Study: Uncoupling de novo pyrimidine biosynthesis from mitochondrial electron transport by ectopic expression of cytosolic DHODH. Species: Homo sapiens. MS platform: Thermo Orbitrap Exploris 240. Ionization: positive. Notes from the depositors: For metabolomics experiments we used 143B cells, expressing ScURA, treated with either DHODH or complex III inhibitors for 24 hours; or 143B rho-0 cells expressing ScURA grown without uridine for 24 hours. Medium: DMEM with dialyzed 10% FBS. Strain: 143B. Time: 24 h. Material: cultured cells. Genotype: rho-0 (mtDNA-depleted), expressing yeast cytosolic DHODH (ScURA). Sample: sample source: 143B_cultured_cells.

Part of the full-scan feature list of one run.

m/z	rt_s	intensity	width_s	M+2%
73.065	85	2.2e5	8	-
241.143	85	2.1e5	12	-
237.112	85	2.0e5	15	-
237.185	85	2.0e5	14	-
251.164	85	1.9e5	9	-
508.340	85	1.8e5	7	-
300.217	85	1.6e5	9	-
186.185	85	1.6e5	6	-
223.118	85	1.5e5	8	-
358.223	86	1.1e6	8	-
508.376	86	9.5e5	20	-
278.248	86	7.8e5	17	-
228.196	86	7.2e5	14	-
285.133	86	6.8e5	21	-
228.159	86	6.7e5	12	-
315.174	86	6.6e5	23	-
301.212	86	6.2e5	7	-
195.138	86	5.0e5	17	-
292.227	86	4.3e5	18	-
260.186	86	4.0e5	11	-
279.170	86	3.7e5	7	-
414.249	86	3.4e5	8	-
200.164	86	3.3e5	12	-
310.238	86	3.2e5	18	-
352.133	86	3.2e5	10	-
295.246	86	3.1e5	17	-
286.238	86	3.0e5	14	-
476.307	86	3.0e5	10	-
328.248	86	3.0e5	13	-
372.238	86	2.8e5	7	-
343.259	86	2.8e5	8	-
343.169	86	2.8e5	21	-
213.112	86	2.7e5	13	-
131.107	86	2.5e5	8	-
214.180	86	2.3e5	12	-
288.253	86	2.1e5	19	-
211.169	86	2.0e5	11	-
107.070	86	2.0e5	13	-
223.133	86	1.9e5	13	-
286.274	86	1.7e5	7	-
336.202	86	1.6e5	6	-
172.170	86	9.1e5	10	-
163.133	86	8.4e5	8	-
316.285	86	7.4e5	17	-
388.254	86	5.3e5	10	-
227.164	86	5.0e5	10	-
186.149	86	4.6e5	11	-
251.185	86	4.4e5	11	-
438.298	86	3.8e5	20	-
224.186	86	3.8e5	7	-
330.264	86	3.6e5	20	-
311.180	86	3.4e5	28	-
180.175	86	2.7e5	7	-
327.008	86	2.6e5	30	-
161.096	86	2.5e5	19	-
510.355	86	2.4e5	20	-
491.361	86	2.3e5	11	-
229.143	86	2.3e5	7	-
199.169	86	2.3e5	20	-
191.143	86	2.1e5	8	-
277.199	86	2.0e5	6	-
209.117	86	2.0e5	15	-
437.359	86	1.9e5	11	-
220.133	86	1.8e5	14	-
430.280	86	1.8e5	11	-
309.127	86	1.8e5	6	-
107.086	86	1.4e5	13	-
483.328	86	1.3e5	6	-
434.339	87	1.2e6	18	-
245.186	87	1.0e6	7	-
272.258	87	6.8e5	15	-
267.123	87	5.8e5	20	-
371.327	87	5.5e5	11	-
432.280	87	3.4e5	13	-
181.159	87	2.6e5	18	-
193.122	87	2.5e5	14	-
308.222	87	2.4e5	18	-
235.169	87	2.4e5	14	-
258.134	87	2.3e5	9	-
207.138	87	2.1e5	12	-
218.154	87	1.6e5	6	-
198.185	88	5.5e5	9	-
171.102	88	4.6e5	12	-
408.324	88	4.0e5	18	-
468.309	88	3.8e5	14	-
208.170	88	3.8e5	14	-
287.197	88	3.6e5	6	-
169.122	88	2.7e5	12	-
165.091	88	2.5e5	14	-
123.117	88	2.2e5	8	-
196.170	88	2.0e5	11	-
253.143	88	1.9e5	8	-
195.102	88	1.7e5	10	-
177.127	88	1.6e5	6	-
191.128	88	1.6e5	6	-
171.149	89	7.9e5	318	-
194.118	89	7.6e5	31	-
257.222	89	5.8e5	8	-
216.196	89	4.3e5	8	-
254.175	89	1.5e5	6	-
270.170	89	1.2e5	9	-
344.228	90	1.2e6	7	-
193.144	90	8.7e5	5	-
155.107	90	7.3e5	6	-
179.128	90	6.4e5	6	-
230.248	90	5.8e5	10	-
402.249	90	5.5e5	6	-
197.117	90	4.2e5	16	-
184.170	90	3.9e5	6	-
329.244	90	3.1e5	9	-
109.101	90	2.9e5	6	-
173.117	90	2.9e5	7	-
290.269	90	2.4e5	10	-
117.091	90	2.3e5	11	-
215.128	90	2.0e5	8	-
462.291	90	2.0e5	6	-
115.075	90	2.0e5	7	-
166.159	90	1.9e5	4	-
318.300	90	1.7e5	11	-
193.134	90	1.4e5	14	-
164.107	90	1.2e5	7	-
316.321	90	1.1e5	14	-
283.175	91	1.2e6	5	-
165.112	91	1.2e6	5	-
183.102	91	8.9e5	8	-
180.102	91	8.1e5	9	-
243.207	91	4.8e5	7	-
560.442	91	4.7e5	6	-
146.118	91	4.1e5	6	-
240.159	91	2.9e5	8	-
179.107	91	2.9e5	19	-
418.265	91	2.8e5	6	-
164.074	91	2.7e5	4	-
313.176	91	2.6e5	14	-
179.091	91	2.6e5	5	-
210.149	91	2.5e5	7	-
227.128	91	2.4e5	11	-
196.118	91	2.3e5	5	-
504.380	91	2.2e5	7	-
265.155	91	2.2e5	4	-
372.330	91	1.8e5	6	-
327.201	91	1.6e5	5	-
350.269	92	1.2e6	5	-
306.181	92	9.8e5	5	-
244.154	92	8.8e5	5	-
167.107	92	8.7e5	12	-
480.345	92	8.4e5	19	-
174.149	92	7.9e5	7	-
156.138	92	6.2e5	6	-
218.139	92	6.2e5	5	-
253.155	92	5.8e5	7	-
185.128	92	5.8e5	5	-
226.144	92	4.9e5	6	-
219.174	92	3.8e5	8	-
169.086	92	3.7e5	11	-
258.170	92	3.7e5	6	-
200.128	92	3.7e5	6	-
330.228	92	3.6e5	5	-
246.134	92	3.4e5	6	-
229.191	92	3.3e5	4	-
333.238	92	3.3e5	4	-
494.360	92	3.3e5	23	-
246.170	92	3.3e5	7	-
374.239	92	3.2e5	4	-
185.117	92	3.2e5	16	-
546.427	92	2.7e5	6	-
242.175	92	2.6e5	11	-
201.112	92	2.6e5	7	-
199.097	92	2.5e5	8	-
133.086	92	2.4e5	6	-
225.112	92	2.4e5	9	-
242.139	92	2.4e5	5	-
181.086	92	2.3e5	7	-
224.128	92	2.1e5	10	-
238.144	92	2.0e5	12	-
245.138	92	1.9e5	4	-
141.091	92	1.8e5	9	-
187.096	92	1.8e5	6	-
178.123	92	1.7e5	27	-
121.101	92	1.6e5	4	-
168.138	92	1.6e5	7	-
268.154	92	1.6e5	6	-
225.196	92	1.5e5	8	-
204.123	93	1.0e6	4	-
253.128	93	9.3e5	3	-
354.145	93	9.3e5	3	-
186.112	93	8.0e5	6	-
203.139	93	7.3e5	5	-
174.112	93	7.1e5	4	-
270.155	93	7.0e5	3	-
271.165	93	6.1e5	3	-
217.155	93	5.9e5	4	-
192.069	93	5.7e5	3	-
202.144	93	5.6e5	5	-
238.107	93	5.6e5	3	-
209.102	93	5.4e5	3	-
325.212	93	5.3e5	4	-
208.133	93	5.1e5	6	-
230.139	93	4.9e5	5	-
228.123	93	4.8e5	4	-
212.128	93	4.7e5	4	-
233.150	93	4.5e5	4	-
225.123	93	4.3e5	3	-
189.123	93	4.0e5	5	-
132.102	93	3.9e5	7	-
162.058	93	3.8e5	4	-
196.097	93	3.7e5	7	-
153.091	93	3.3e5	10	-
257.150	93	3.3e5	5	-
243.134	93	3.0e5	3	-
144.102	93	2.9e5	4	-
180.138	93	2.8e5	5	-
216.123	93	2.8e5	9	-
152.107	93	2.8e5	7	-
201.160	93	2.8e5	3	-
217.107	93	2.7e5	13	-
214.107	93	2.7e5	4	-
286.165	93	2.7e5	7	-
601.335	93	2.6e5	4	-
260.149	93	2.6e5	6	-
213.123	93	2.6e5	4	-
160.133	93	2.5e5	3	-
182.118	93	2.5e5	5	-
122.096	93	2.5e5	8	-
156.102	93	2.4e5	6	-
192.102	93	2.2e5	7	-
240.123	93	2.2e5	3	-
158.118	93	2.1e5	5	-
292.176	93	2.0e5	6	-
234.134	93	1.9e5	6	-
194.082	93	1.8e5	9	-
245.150	93	1.7e5	5	-
164.071	93	1.4e5	8	-
126.091	93	1.4e5	9	-
225.160	94	6.4e5	12	-
215.139	94	5.0e5	6	-
89.060	94	2.1e5	12	-
210.080	95	3.4e5	7	-
156.981	95	2.3e5	14	-
148.043	95	1.9e5	5	-
219.113	95	1.8e5	10	-
288.290	95	1.5e5	18	-
90.091	95	1.3e5	21	-
307.186	96	1.1e6	7	-
142.086	96	6.8e5	7	-
160.097	96	5.9e5	8	-
311.197	96	5.8e5	7	-
86.060	96	5.0e5	23	-
274.274	96	3.5e5	20	-
269.100	96	2.8e5	19	-
213.094	96	1.8e5	5	-
494.348	96	1.5e5	15	-
271.227	96	1.2e5	44	-
369.352	97	9.6e5	20	-
146.165	97	8.0e5	21	-
172.116	97	5.4e5	21	-
168.123	97	3.5e5	14	-
298.165	97	2.4e5	6	-
158.096	97	2.4e5	11	-
146.096	97	1.4e5	8	-
100.039	97	1.3e5	29	-
156.991	97	1.2e5	15	-
297.243	97	1.1e5	26	-
226.163	97	9.5e4	7	-
89.107	97	8.8e4	20	-
725.557	97	8.7e4	48	-
830.568	97	7.7e4	20	-
343.332	97	6.3e4	8	-
81.507	97	6.2e4	16	-
728.521	98	1.6e5	43	-
90.055	98	1.1e5	13	-
258.074	98	1.1e5	9	-
371.316	98	1.0e5	115	-
800.617	98	1.0e5	8	-
215.103	98	8.8e4	15	-
74.096	99	5.8e5	20	-
301.293	99	3.2e5	29	-
184.097	99	3.1e5	10	-
212.089	99	2.1e5	16	-
273.091	99	9.0e4	8	-
461.211	99	8.4e4	4	-
721.594	99	7.5e4	12	-
380.164	99	7.4e4	11	-
196.112	99	7.3e4	6	-
202.107	99	8.7e5	8	-
172.097	99	6.3e5	17	-
274.176	99	2.8e5	10	-
453.188	99	2.3e5	9	-
271.075	99	2.2e5	15	-
221.118	99	2.0e5	8	-
240.144	99	1.4e5	8	-
72.081	99	1.4e5	23	-
178.107	99	1.3e5	33	-
176.971	99	1.0e5	16	-
102.091	99	9.8e4	17	-
804.553	99	9.2e4	6	-
122.081	99	7.5e4	15	-
436.342	100	3.4e5	21	-
196.080	100	2.0e5	16	-
315.159	100	1.6e5	20	-
166.107	100	1.2e5	29	-
231.170	100	9.1e4	12	-
790.538	100	6.1e4	21	-
232.154	101	6.2e5	8	-
156.081	101	3.1e5	10	-
216.066	101	2.5e5	30	-
423.183	101	1.5e5	20	-
138.091	101	1.1e5	12	-
141.066	101	1.0e5	10	-
264.082	101	9.8e4	7	-
284.197	101	7.7e4	18	-
331.002	101	6.9e4	48	-
298.097	102	1.2e6	16	-
297.181	102	2.1e5	13	-
445.165	102	2.0e5	28	-
212.090	102	1.7e5	13	-
139.050	102	1.2e5	12	-
160.076	102	1.2e5	10	-
134.081	102	1.0e5	14	-
213.101	102	6.9e4	6	-
269.248	102	6.7e4	27	-
212.102	103	1.6e5	22	-
232.040	103	6.8e4	22	-
252.144	103	6.6e4	17	-
213.095	104	1.6e5	17	-
293.171	105	1.4e5	9	-
130.159	105	1.2e5	41	-
167.093	105	1.1e5	18	-
84.044	105	6.1e4	50	-
144.982	106	1.1e5	29	-
511.377	106	9.3e4	13	-
203.103	107	1.1e5	16	-
212.033	107	1.1e5	30	-
255.134	107	9.6e4	11	-
508.322	107	7.7e4	21	-
308.091	107	6.8e4	16	-
193.095	107	6.2e4	14	-
250.051	108	5.3e5	30	-
110.060	108	1.4e5	17	-
326.378	110	6.8e5	24	-
210.196	110	8.8e4	36	-
216.159	112	6.1e4	23	-
212.099	113	2.6e5	4	-
128.954	113	1.4e5	29	-
212.090	116	8.3e4	12	-
333.335	117	2.6e5	28	-
360.363	117	1.5e5	26	-
232.154	119	2.1e5	5	-
85.076	121	5.7e5	4	-
74.060	121	5.6e5	4	-
242.100	121	4.3e5	8	-
103.087	121	3.4e5	5	-
101.071	121	1.3e5	4	-
219.098	122	1.1e5	16	-
136.112	127	6.5e4	22	-
84.510	137	1.4e5	20	-
209.138	141	6.1e4	52	-
126.103	141	1.1e5	6	-
115.087	141	9.6e4	8	-
97.076	143	9.1e4	6	-
331.202	143	8.7e4	27	-
113.071	143	6.3e4	8	-
74.060	144	7.5e5	8	-
98.071	144	5.5e5	5	-
124.087	144	3.6e5	6	-
101.071	144	3.4e5	7	-
103.087	144	2.9e5	8	-
99.055	144	1.8e5	6	-
110.071	144	1.7e5	6	-
76.039	144	1.5e5	6	-
122.071	144	1.3e5	10	-
83.060	144	9.4e4	21	-
117.066	144	7.2e4	13	-
101.035	144	7.0e4	8	-
705.583	145	6.9e4	22	-
740.523	146	6.5e4	26	-
476.307	146	6.4e4	21	-
86.096	147	2.3e5	23	-
332.186	147	1.1e5	91	-
497.343	147	8.2e4	20	-
302.305	150	4.6e5	15	-
272.258	150	3.3e5	16	-
225.196	150	2.4e5	20	-
170.096	150	1.7e5	11	-
432.280	150	1.1e5	26	-
174.128	150	6.6e4	25	-
482.324	150	6.2e4	16	-
214.253	151	5.7e5	8	-
318.300	151	5.6e5	7	-
244.264	151	4.6e5	7	-
208.170	151	3.7e5	31	-
313.176	151	2.2e5	16	-
262.144	151	2.2e5	5	-
272.295	151	2.1e5	7	-
227.175	151	1.9e5	4	-
156.138	151	1.7e5	7	-
400.244	151	1.7e5	33	-
251.185	151	1.6e5	26	-
388.254	151	1.4e5	20	-
288.253	151	1.4e5	8	-
